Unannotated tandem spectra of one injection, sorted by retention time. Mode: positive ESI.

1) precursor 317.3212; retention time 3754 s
m/z (Th)     Abundance %
=========================
244.9919     29
259.0854     100

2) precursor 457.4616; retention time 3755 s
m/z (Th)     Abundance %
=========================
261.0690     44
313.1267     100
314.1225     7
337.1375     6
369.2233     29
369.4047     5
373.0037     7
389.1301     13
390.0552     6
411.2810     6

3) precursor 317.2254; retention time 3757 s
m/z (Th)     Abundance %
=========================
227.1433     4
270.9475     100

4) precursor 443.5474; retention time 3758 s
m/z (Th)     Abundance %
=========================
261.0737     100
262.1116     7
306.9436     10
308.9294     7
313.1796     8
363.1170     10
375.1500     30
385.2180     7
399.3610     11
415.1273     11

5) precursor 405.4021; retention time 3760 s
m/z (Th)     Abundance %
=========================
222.9918     14
268.9618     28
277.0544     14
293.2124     55
300.2110     14
321.2054     47
335.2040     100
336.2338     19
358.9298     26
359.2175     16

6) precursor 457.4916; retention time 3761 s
m/z (Th)     Abundance %
=========================
261.0889     72
262.1478     11
275.0617     13
313.1266     100
314.1015     18
337.1856     11
343.2749     16
369.2106     85
389.0659     33
419.7737     22

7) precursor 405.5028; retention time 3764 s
m/z (Th)     Abundance %
=========================
268.8425     20
273.0542     17
293.1393     78
299.1483     23
321.1191     24
322.1804     12
330.0873     12
335.2092     100
359.2064     17
387.2102     13

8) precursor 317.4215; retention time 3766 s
m/z (Th)     Abundance %
=========================
261.0104     100

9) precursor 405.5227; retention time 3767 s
m/z (Th)     Abundance %
=========================
293.0857     87
293.2832     35
294.0073     14
321.2325     68
335.2192     100
336.2061     39
336.3861     14
349.2108     14
359.1236     77
376.3362     17

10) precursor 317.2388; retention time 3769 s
m/z (Th)     Abundance %
=========================
271.1454     100

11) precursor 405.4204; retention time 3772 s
m/z (Th)     Abundance %
=========================
265.9608     18
268.9935     19
293.1451     77
294.1011     24
315.2733     22
321.1611     66
335.1728     100
336.1870     14
350.1796     26
359.2301     34

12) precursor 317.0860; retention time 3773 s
m/z (Th)     Abundance %
=========================
254.2105     50
271.0863     100
285.8983     92

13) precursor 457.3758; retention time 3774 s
m/z (Th)     Abundance %
=========================
261.0934     50
313.1114     100
314.2244     8
315.0579     5
369.2437     29
370.2418     6
373.1196     5
389.1508     12
411.2147     12
425.2742     5

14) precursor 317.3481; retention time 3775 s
m/z (Th)     Abundance %
=========================
249.0233     33
271.1378     100

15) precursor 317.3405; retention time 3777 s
m/z (Th)     Abundance %
=========================
215.2732     100
227.1798     97
231.1118     20
248.9596     57
271.0230     86

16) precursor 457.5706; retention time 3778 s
m/z (Th)     Abundance %
=========================
261.0754     65
313.1534     100
320.8757     5
343.2026     7
369.1902     24
373.0825     6
389.0998     17
411.1583     8
429.2865     9
433.7109     8

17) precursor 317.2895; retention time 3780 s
m/z (Th)     Abundance %
=========================
227.0859     38
248.9921     29
259.0855     65
261.0540     45
288.0555     100
298.3054     33

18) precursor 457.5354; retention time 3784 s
m/z (Th)     Abundance %
=========================
261.0921     46
262.9919     10
305.1496     7
313.1419     100
369.1652     44
369.3004     10
383.1796     6
389.0756     25
411.2876     40
413.3522     10

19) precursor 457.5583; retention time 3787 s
m/z (Th)     Abundance %
=========================
257.0857     11
261.0672     44
313.1402     100
314.1614     12
343.1821     11
369.2137     35
372.1628     10
389.0617     12
389.3624     10
414.2111     11

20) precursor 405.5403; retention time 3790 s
m/z (Th)     Abundance %
=========================
293.1253     94
321.1182     52
335.1964     100
337.0228     11
337.9315     17
345.2426     38
359.1213     23
360.2723     31
382.8674     11
388.1480     31

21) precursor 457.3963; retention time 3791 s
m/z (Th)     Abundance %
=========================
261.0997     25
313.1928     100
343.2856     13
369.1857     72
370.1293     9
389.1019     64
389.2565     9
411.2265     19
421.0773     13
439.3678     19

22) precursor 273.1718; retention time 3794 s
m/z (Th)     Abundance %
=========================
212.0847     39
254.2733     100

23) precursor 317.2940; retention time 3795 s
m/z (Th)     Abundance %
=========================
207.0546     100
229.0549     14
231.9913     47
248.9888     27
249.9294     33
257.2729     58
301.0540     35

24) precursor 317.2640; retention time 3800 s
m/z (Th)     Abundance %
=========================
256.2105     100
272.3971     24
272.8983     38

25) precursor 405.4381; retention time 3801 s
m/z (Th)     Abundance %
=========================
291.0280     14
293.2068     36
294.0644     15
321.1204     20
335.1895     100
336.2587     14
359.1493     23
360.3246     36
362.2698     11
387.1270     13

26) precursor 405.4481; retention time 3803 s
m/z (Th)     Abundance %
=========================
251.0254     10
268.9146     9
293.1370     52
294.1730     7
319.8359     8
321.1927     32
335.2089     100
336.2191     14
375.2366     8
388.2852     14

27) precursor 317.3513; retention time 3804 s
m/z (Th)     Abundance %
=========================
256.0232     64
259.1791     100
302.3039     36

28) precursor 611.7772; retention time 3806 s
m/z (Th)     Abundance %
=========================
331.1791     21
355.1210     23
427.2108     35
447.3057     20
474.8656     48
475.9048     38
525.3606     67
554.3986     61
601.3694     22
609.4208     100

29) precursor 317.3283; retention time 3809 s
m/z (Th)     Abundance %
=========================
300.0915     100

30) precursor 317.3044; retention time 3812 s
m/z (Th)     Abundance %
=========================
226.1168     97
245.0540     56
270.9293     100

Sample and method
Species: Salinispora
Mass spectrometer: amaZon X
Preparation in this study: Crude extracts of Salinispora cultures analysed by LC-MS/MS in positive mode on an amaZon X ion-trap instrument.
Method: positive mode, amaZon X ion trap
Material: crude extract of culture
Dataset: Salinispora species from Brazil
MassIVE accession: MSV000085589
